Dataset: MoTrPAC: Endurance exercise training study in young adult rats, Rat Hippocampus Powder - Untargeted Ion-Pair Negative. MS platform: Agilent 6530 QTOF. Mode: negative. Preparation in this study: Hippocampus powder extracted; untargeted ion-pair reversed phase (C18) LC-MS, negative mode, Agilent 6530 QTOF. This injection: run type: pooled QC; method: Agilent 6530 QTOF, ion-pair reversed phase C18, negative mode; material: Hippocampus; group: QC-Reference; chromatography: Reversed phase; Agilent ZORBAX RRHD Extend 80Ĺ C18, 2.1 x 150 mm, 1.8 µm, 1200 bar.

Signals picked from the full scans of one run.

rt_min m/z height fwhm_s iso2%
5.99 919.960 9.5e2 6 -
5.99 766.742 8.2e2 5 -
5.99 155.866 8.1e2 27 -
5.99 216.928 7.8e2 7 -
6.00 456.012 1.7e3 13 -
6.00 646.783 1.6e3 5 -
6.00 132.900 1.5e3 8 -
6.00 153.868 1.3e3 7 -
6.00 137.892 1.1e3 12 -
6.00 401.945 9.7e2 14 -
6.00 882.689 8.2e2 5 -
6.02 434.865 8.6e2 7 -
6.04 458.009 1.9e3 9 -
6.04 457.013 1.1e3 6 -
6.04 399.948 1.0e3 10 -
6.04 668.763 7.7e2 7 -
6.07 436.943 8.1e2 17 -
6.09 611.146 1.5e3 11 -
6.17 164.840 6.9e2 6 -
6.24 956.975 2.4e3 28 -
6.42 406.318 1.3e3 8 -
6.42 537.080 8.1e2 12 -
6.44 613.065 7.3e2 12 -
6.45 471.039 1.5e3 10 -
6.45 526.171 1.3e3 7 -
6.45 389.036 1.1e3 14 -
6.47 422.057 1.1e3 10 -
6.47 643.075 9.6e2 7 -
6.47 346.989 9.5e2 11 -
6.47 553.042 8.8e2 9 -
6.47 507.067 8.5e2 7 -
6.47 477.055 8.3e2 7 -
6.47 462.011 7.6e2 4 -
6.49 501.051 2.0e3 16 -
6.49 307.035 1.4e3 10 -
6.49 441.031 1.2e3 12 -
6.49 534.072 1.1e3 10 -
6.49 655.043 9.6e2 6 -
6.49 395.055 8.3e2 5 -
6.49 460.997 7.6e2 7 -
